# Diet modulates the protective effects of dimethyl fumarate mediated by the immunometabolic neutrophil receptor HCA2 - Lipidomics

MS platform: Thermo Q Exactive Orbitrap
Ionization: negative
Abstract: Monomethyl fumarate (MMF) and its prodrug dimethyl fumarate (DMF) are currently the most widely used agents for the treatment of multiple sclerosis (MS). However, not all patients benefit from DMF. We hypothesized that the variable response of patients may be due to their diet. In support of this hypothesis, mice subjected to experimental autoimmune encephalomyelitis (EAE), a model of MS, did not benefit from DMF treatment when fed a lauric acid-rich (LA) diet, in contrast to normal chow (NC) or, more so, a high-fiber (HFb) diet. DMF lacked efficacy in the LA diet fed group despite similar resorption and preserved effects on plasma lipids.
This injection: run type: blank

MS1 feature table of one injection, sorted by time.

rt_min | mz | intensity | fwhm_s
8.92 | 1017.226 | 1.1e4 | 8
8.92 | 1042.247 | 1.1e4 | 8
8.95 | 1733.948 | 9.6e3 | 13
8.97 | 397.370 | 1.3e4 | 52
9.04 | 623.539 | 1.1e4 | 28
9.14 | 1505.927 | 9.4e3 | 45
9.26 | 717.543 | 1.4e4 | 30
9.41 | 727.543 | 1.1e4 | 12
9.41 | 455.412 | 1.0e4 | 122
9.66 | 942.621 | 1.4e4 | 33
9.66 | 2065.935 | 1.0e4 | 10
9.66 | 1267.990 | 9.8e3 | 37
9.71 | 498.786 | 1.6e4 | 12
9.73 | 943.624 | 1.1e4 | 29
9.75 | 512.802 | 1.6e4 | 12
9.75 | 352.855 | 1.2e4 | 12
9.75 | 1733.949 | 1.1e4 | 30
9.82 | 706.494 | 1.6e4 | 36
9.94 | 676.398 | 2.1e4 | 16
9.94 | 648.367 | 1.7e4 | 17
9.97 | 658.396 | 1.2e4 | 10
10.11 | 1583.958 | 9.7e3 | 14
10.13 | 1579.980 | 1.1e4 | 60
10.17 | 774.802 | 1.0e4 | 28
10.19 | 1144.166 | 1.2e4 | 8
10.19 | 1090.249 | 1.1e4 | 12
10.22 | 1145.165 | 1.6e4 | 8
10.26 | 1099.277 | 1.5e4 | 10
10.39 | 702.511 | 2.0e4 | 19
10.44 | 706.875 | 1.1e4 | 341
10.46 | 1054.787 | 9.9e3 | 41
10.50 | 1003.510 | 2.0e4 | 19
10.50 | 1139.485 | 1.3e4 | 26
10.50 | 721.530 | 1.1e4 | 19
10.53 | 935.522 | 2.5e4 | 21
10.53 | 1071.498 | 1.8e4 | 12
10.53 | 1207.473 | 9.9e3 | 25
10.55 | 960.801 | 9.7e3 | 12
10.62 | 1783.947 | 9.6e3 | 47
10.76 | 757.574 | 2.3e4 | 18
10.81 | 957.403 | 2.0e4 | 12
10.81 | 825.562 | 1.1e4 | 22
10.81 | 411.386 | 1.1e4 | 34
10.81 | 968.435 | 1.0e4 | 12
10.81 | 880.463 | 9.7e3 | 11
10.85 | 820.811 | 9.8e3 | 121
10.87 | 967.433 | 2.0e4 | 14
10.87 | 624.871 | 1.7e4 | 471
10.87 | 879.460 | 1.7e4 | 15
10.87 | 958.406 | 1.6e4 | 12
10.87 | 959.403 | 1.5e4 | 10
10.96 | 888.801 | 9.5e3 | 88
10.99 | 638.887 | 1.0e4 | 355
11.03 | 690.511 | 1.5e4 | 22
11.06 | 828.835 | 1.2e4 | 76
11.10 | 439.417 | 1.7e4 | 370
11.15 | 752.823 | 9.9e3 | 20
11.15 | 808.846 | 9.7e3 | 77
11.17 | 556.884 | 1.8e4 | 396
11.17 | 488.896 | 9.6e3 | 477
11.26 | 742.542 | 1.2e4 | 24
11.26 | 476.895 | 1.1e4 | 11
11.33 | 425.402 | 1.5e4 | 200
11.55 | 970.828 | 1.1e4 | 9
11.55 | 774.804 | 9.6e3 | 267
11.60 | 1190.288 | 1.3e4 | 7
11.62 | 1173.298 | 1.7e4 | 10
11.62 | 1165.265 | 1.3e4 | 7
11.77 | 469.783 | 1.6e4 | 12
11.77 | 352.855 | 1.5e4 | 15
11.77 | 366.870 | 1.3e4 | 18
11.77 | 483.444 | 1.1e4 | 174
12.00 | 742.543 | 2.1e4 | 20
12.05 | 686.428 | 1.8e4 | 8
12.05 | 704.431 | 1.6e4 | 9
12.05 | 479.804 | 1.2e4 | 15
12.05 | 638.338 | 9.7e3 | 9
12.07 | 648.368 | 2.4e4 | 9
12.07 | 483.799 | 1.6e4 | 5
12.07 | 658.397 | 1.3e4 | 12
12.07 | 540.823 | 1.3e4 | 12
12.07 | 469.783 | 1.3e4 | 5
12.07 | 472.836 | 1.1e4 | 32
12.07 | 503.884 | 9.6e3 | 14
12.15 | 703.603 | 1.5e4 | 20
12.30 | 498.786 | 1.8e4 | 6
12.30 | 648.368 | 1.8e4 | 14
12.30 | 686.428 | 1.4e4 | 17
12.30 | 677.402 | 1.0e4 | 12
12.30 | 666.370 | 9.6e3 | 36
12.96 | 774.863 | 1.1e4 | 95
13.08 | 664.887 | 2.0e4 | 451
13.08 | 1247.316 | 1.8e4 | 7
13.08 | 692.858 | 1.8e4 | 394
13.08 | 1266.304 | 1.3e4 | 10
13.08 | 1239.286 | 1.3e4 | 7
13.08 | 1293.202 | 1.2e4 | 10
13.08 | 866.806 | 1.1e4 | 40
13.08 | 908.783 | 1.0e4 | 9
13.18 | 528.911 | 1.7e4 | 501
